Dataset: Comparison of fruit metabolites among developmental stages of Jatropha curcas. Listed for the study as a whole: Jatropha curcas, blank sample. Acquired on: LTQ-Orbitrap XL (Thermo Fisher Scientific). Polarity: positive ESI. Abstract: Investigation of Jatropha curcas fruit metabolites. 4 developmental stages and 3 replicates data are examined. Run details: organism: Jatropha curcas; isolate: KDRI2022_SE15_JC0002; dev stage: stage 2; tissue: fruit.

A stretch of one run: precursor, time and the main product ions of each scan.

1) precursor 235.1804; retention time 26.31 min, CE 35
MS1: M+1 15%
86.0366 100
87.0773 6
166.0959 4

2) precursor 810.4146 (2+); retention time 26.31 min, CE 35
666.0942 13
680.0636 45
681.1056 11
722.6680 11
736.5848 100
737.5767 23
788.0466 14
789.0001 4
793.2132 6
801.7939 28
802.5503 6
994.4221 5
1065.4829 8
1066.4696 4
1164.4272 17
1165.4905 13
1166.5328 4
1221.4894 6
1222.5414 6

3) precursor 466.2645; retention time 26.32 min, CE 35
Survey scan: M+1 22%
137.0635 5
177.0692 4
241.0135 5
251.3155 4
257.8998 12
258.7646 47
269.2542 4
294.8221 100
298.9372 5
316.8982 11
330.0083 18
386.7018 4
422.4015 4
431.1582 7
448.3320 16
456.7908 7

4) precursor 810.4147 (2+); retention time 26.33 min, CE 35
308.2010 4
456.2305 5
665.8635 13
666.5731 16
679.7861 46
680.5704 54
722.3705 12
723.0916 13
727.7393 7
736.3219 100
737.1486 91
788.0870 26
789.0587 5
793.1821 11
794.0120 6
801.8588 24
994.3239 7
1065.4548 13
1066.4305 7
1164.4194 30
1165.4697 21
1166.4844 8
1221.5266 13
1222.4960 10

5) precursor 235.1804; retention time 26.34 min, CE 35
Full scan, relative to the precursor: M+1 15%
86.0307 100
87.0662 6

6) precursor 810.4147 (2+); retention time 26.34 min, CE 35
665.8178 5
666.5246 7
680.0784 45
681.0778 12
722.3243 6
723.0569 7
736.5930 100
737.5879 17
787.8101 8
788.4849 8
793.2794 5
801.7850 24
802.5208 6
994.4186 4
1065.4124 8
1164.4386 18
1165.4827 12
1166.6646 5
1221.4562 6
1222.4741 5

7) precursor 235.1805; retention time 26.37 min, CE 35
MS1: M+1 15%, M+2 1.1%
86.0372 100
87.0514 6
166.0746 4

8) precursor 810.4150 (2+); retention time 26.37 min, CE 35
308.2434 5
666.0661 19
680.0800 70
681.0861 11
722.2927 9
722.9272 8
723.5419 5
727.7256 5
736.3023 79
737.0966 100
788.0624 21
789.0732 7
793.0221 5
793.8949 8
801.8201 40
802.4777 9
994.3447 6
1065.4104 12
1066.4355 5
1164.4749 25
1165.5085 17
1166.5236 6
1221.4922 10
1222.5168 7

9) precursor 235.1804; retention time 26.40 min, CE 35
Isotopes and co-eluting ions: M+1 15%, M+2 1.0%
86.0612 100
87.0810 6

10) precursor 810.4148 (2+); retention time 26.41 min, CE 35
665.7808 6
666.5063 7
679.8488 25
680.5151 30
722.6086 10
736.6412 100
737.5512 18
788.1465 13
793.2214 6
801.9216 30
994.3581 4
1065.3778 8
1066.3972 5
1164.4417 16
1165.4912 11
1166.5273 4
1221.5145 8
1222.4655 4

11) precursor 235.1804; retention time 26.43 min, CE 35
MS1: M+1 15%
86.0699 100

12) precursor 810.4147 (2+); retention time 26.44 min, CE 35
666.1155 13
680.0700 46
680.9719 13
722.8096 13
736.5922 100
737.4248 18
738.0608 5
788.1254 16
793.0296 4
801.7579 22
802.5229 6
1065.3862 8
1066.5061 5
1164.4956 19
1165.5239 12
1221.5205 7
1222.6067 5

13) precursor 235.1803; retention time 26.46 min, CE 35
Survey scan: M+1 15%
86.0129 100
87.0396 5
166.0858 4

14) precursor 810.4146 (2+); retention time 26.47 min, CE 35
665.8238 8
666.5576 6
679.8053 25
680.5213 27
722.6594 11
736.5815 100
737.5718 21
788.0656 16
793.1341 5
801.4022 6
802.0820 28
994.4199 4
1065.4462 7
1066.4117 4
1164.4579 18
1165.5428 12
1221.4880 8
1222.4930 5

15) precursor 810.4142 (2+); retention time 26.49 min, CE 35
665.9183 7
666.6686 8
679.8897 29
680.5471 24
722.5933 12
736.5667 100
737.5232 18
787.8283 11
788.5807 8
793.4578 8
801.8094 19
1065.3519 6
1066.4144 5
1164.4868 20
1165.4862 9
1221.5862 7

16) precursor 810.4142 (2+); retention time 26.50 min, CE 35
666.0508 14
680.0649 52
681.0018 11
722.6320 13
736.5766 100
737.4523 21
787.7844 8
788.4391 7
789.0957 5
793.0933 5
801.8132 25
802.5724 9
994.3976 4
1065.4008 9
1066.4958 5
1164.4365 19
1165.4728 12
1166.5549 5
1221.4200 7
1222.5867 7

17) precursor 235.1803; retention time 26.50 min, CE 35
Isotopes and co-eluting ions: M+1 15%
86.0371 100
87.0618 6

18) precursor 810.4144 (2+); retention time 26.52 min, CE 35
308.2192 5
665.8130 10
666.6595 16
679.7982 46
680.5107 50
681.4665 5
722.5041 15
723.2392 7
727.6592 6
736.3729 100
737.1094 96
788.0610 28
789.0651 6
793.1722 9
793.8560 5
801.7652 18
802.6192 5
994.3968 8
1065.4607 13
1066.4814 7
1164.4386 30
1165.4658 18
1166.4720 7
1221.4943 12
1222.5272 9

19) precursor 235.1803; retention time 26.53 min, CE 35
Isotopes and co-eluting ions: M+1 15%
86.0402 100

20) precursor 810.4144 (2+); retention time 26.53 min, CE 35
666.0567 11
680.0626 44
681.0934 11
722.3714 8
723.0867 8
736.6210 100
737.6384 17
787.8304 9
788.5750 9
793.6208 6
801.8214 23
802.5290 6
1065.4592 7
1164.4990 18
1165.5300 11
1221.4749 6
1222.4894 5

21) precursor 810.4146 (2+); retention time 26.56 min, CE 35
666.0073 11
680.0756 54
681.0869 10
722.5906 15
723.4417 5
736.5948 100
737.5298 24
787.7971 9
788.5135 10
793.2512 5
801.8027 30
802.6523 9
994.4634 4
1065.3673 11
1164.4346 18
1165.5438 14
1166.6018 5
1221.4540 8
1222.5289 5

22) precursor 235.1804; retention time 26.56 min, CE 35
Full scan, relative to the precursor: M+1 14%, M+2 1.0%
86.0211 100
87.0276 5

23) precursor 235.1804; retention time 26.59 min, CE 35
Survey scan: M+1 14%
86.0579 100
87.0362 6

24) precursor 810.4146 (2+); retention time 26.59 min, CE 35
666.0913 11
680.0489 46
681.0912 10
722.6898 11
728.0665 4
736.6151 100
737.5884 17
788.0698 17
793.4208 4
801.7578 26
802.5707 5
1065.4076 7
1066.4849 5
1164.4873 17
1165.5251 11
1221.5443 8
1222.5876 4

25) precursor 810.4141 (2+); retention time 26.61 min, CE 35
666.0508 14
679.8235 28
680.4859 30
681.4974 4
722.5729 11
723.4875 6
736.5956 100
737.5898 16
788.0634 14
793.5941 6
801.8056 14
994.4542 4
1065.4385 9
1066.4258 5
1164.4703 19
1165.5511 12
1221.4379 8
1222.5784 6

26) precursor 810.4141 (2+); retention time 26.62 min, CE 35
666.0762 13
679.8237 26
680.6661 34
722.5850 11
723.5942 4
736.5656 100
737.5206 23
787.8209 9
788.6862 12
793.5604 6
801.8521 25
802.5807 5
994.4152 4
1065.3999 7
1066.4583 5
1164.4866 19
1165.4678 11
1166.4385 4
1221.4556 7
1222.5128 5

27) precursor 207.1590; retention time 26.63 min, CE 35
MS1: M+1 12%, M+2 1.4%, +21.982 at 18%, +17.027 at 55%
89.1166 28
133.0574 53
145.0480 32
151.1379 100

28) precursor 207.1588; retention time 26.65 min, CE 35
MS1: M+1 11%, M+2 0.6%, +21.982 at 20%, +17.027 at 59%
133.0814 54
145.0530 33
151.0475 100

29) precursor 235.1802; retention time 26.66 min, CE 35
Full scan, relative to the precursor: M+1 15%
86.0716 100
87.0803 5

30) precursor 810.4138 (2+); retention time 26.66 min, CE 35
666.1230 15
667.0121 4
680.1546 62
681.0278 11
722.3708 5
723.0482 12
736.6988 100
737.5212 21
787.7680 5
788.4183 10
793.5656 6
801.8405 34
802.5345 29
994.3898 4
1065.3862 8
1066.4692 6
1164.4144 19
1165.5132 19
1166.6139 5
1221.5240 7
1222.4971 8

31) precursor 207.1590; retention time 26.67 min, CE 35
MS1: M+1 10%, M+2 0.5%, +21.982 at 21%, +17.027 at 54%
89.1042 29
133.0992 56
145.0735 36
151.0148 100

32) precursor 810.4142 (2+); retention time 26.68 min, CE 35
308.2065 4
665.8637 12
666.5657 11
679.8646 49
680.6337 50
722.4169 13
723.1748 14
727.7053 6
736.3818 99
737.0922 100
788.0888 28
789.0270 6
792.7750 5
793.6135 10
801.7663 21
994.3904 8
1065.4124 13
1066.4021 7
1164.4990 32
1165.5127 23
1166.5565 5
1221.5887 13
1222.6292 8

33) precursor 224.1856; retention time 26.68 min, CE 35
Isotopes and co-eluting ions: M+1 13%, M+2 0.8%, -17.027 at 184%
207.0614 100

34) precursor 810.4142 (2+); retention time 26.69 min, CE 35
665.9819 9
666.6520 9
680.1488 53
680.9686 11
722.7408 13
736.6899 100
737.5229 18
788.2202 14
788.9153 4
801.8500 29
802.4936 25
1065.4036 8
1066.4507 5
1164.4666 15
1165.5305 16
1166.4746 5
1221.5151 6
1222.5839 8

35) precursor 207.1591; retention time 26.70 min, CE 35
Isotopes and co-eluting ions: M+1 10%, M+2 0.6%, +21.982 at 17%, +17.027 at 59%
89.0265 29
133.0693 52
145.0212 32
151.0543 100

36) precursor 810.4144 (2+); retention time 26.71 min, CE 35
308.2603 4
666.1452 20
680.0887 73
681.1722 12
722.7119 17
723.6432 4
727.7776 6
736.4508 100
737.1212 63
787.8596 12
788.5453 12
793.6461 8
801.7857 18
994.3780 5
1065.5220 12
1066.5400 6
1164.5085 25
1165.5256 15
1166.4731 6
1221.5637 10
1222.4951 8

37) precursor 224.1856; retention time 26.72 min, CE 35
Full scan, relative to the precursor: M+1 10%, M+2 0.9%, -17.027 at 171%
207.0668 100

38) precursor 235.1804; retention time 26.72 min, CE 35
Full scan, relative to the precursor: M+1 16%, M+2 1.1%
86.0898 100
87.0710 43
151.0375 4
166.0856 34

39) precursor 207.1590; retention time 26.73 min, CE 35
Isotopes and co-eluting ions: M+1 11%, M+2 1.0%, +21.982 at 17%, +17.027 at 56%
89.0639 30
133.0815 56
145.0463 36
151.0542 100

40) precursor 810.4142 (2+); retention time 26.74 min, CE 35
308.2005 4
665.8516 12
666.6324 10
679.8174 46
680.4471 33
681.0895 15
722.6409 20
727.8204 6
736.3741 100
737.0557 81
737.9648 6
787.9101 14
788.6791 14
793.1179 9
794.1171 5
801.7791 20
994.4352 7
1065.4108 11
1066.4843 8
1164.4410 29
1165.4966 17
1166.5338 7
1221.4456 12
1222.5490 10

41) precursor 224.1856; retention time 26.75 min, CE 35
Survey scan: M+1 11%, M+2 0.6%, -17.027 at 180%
207.0822 100

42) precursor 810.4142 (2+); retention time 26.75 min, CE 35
665.9260 8
666.5851 9
680.1390 49
680.9260 9
722.6992 12
736.0827 6
736.8253 100
788.1409 12
789.0164 4
801.7750 26
802.5054 25
1065.3608 7
1066.4622 6
1164.5000 18
1165.5188 12
1166.5175 4
1221.5166 7
1222.5762 6

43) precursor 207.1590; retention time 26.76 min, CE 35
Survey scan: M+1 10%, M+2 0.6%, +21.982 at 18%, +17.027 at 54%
89.0185 28
133.0686 56
145.0810 32
151.0405 100

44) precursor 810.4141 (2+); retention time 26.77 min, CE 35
666.1192 14
680.0767 57
681.1227 11
722.6136 15
727.8055 4
736.5977 100
737.6188 17
787.8109 12
788.5687 10
793.2090 4
801.8764 14
994.4561 5
1065.4644 9
1066.5227 5
1164.4463 19
1165.5051 10
1221.4683 8
1222.5415 4

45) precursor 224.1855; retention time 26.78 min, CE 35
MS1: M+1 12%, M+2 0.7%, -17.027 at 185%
207.0626 100

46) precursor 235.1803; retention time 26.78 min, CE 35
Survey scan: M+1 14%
86.0412 100
87.0917 61
151.0828 7
166.0134 40

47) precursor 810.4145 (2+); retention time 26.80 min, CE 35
308.2366 5
456.1906 4
665.8227 11
666.4717 13
680.0749 77
681.0642 17
722.3486 11
723.2391 18
727.6641 4
728.5493 5
736.3431 98
737.1240 100
788.3221 31
792.7878 5
793.5735 8
801.8659 23
994.3730 6
1065.4379 13
1066.4412 7
1164.4558 25
1165.4543 18
1166.5330 7
1221.4543 10
1222.5006 10

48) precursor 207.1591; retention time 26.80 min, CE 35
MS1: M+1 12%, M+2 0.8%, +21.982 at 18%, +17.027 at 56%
89.0422 30
133.0100 55
145.0694 34
151.0053 100

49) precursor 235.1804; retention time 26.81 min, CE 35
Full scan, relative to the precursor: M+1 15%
86.0423 100
87.0199 6

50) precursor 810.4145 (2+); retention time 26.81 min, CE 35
666.1418 18
667.0340 5
679.8121 29
680.4285 43
681.0405 14
722.3472 7
723.0974 13
736.3568 42
737.0555 100
788.2399 19
788.9798 9
793.9676 5
801.8019 35
802.5255 43
994.4035 5
1065.4448 8
1066.4705 9
1164.5620 21
1165.5326 18
1166.4899 5
1221.4309 9
1222.6189 9

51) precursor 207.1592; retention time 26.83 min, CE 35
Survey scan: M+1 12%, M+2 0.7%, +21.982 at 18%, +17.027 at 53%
89.0271 29
133.0554 51
145.0411 32
151.0069 100
167.0701 5
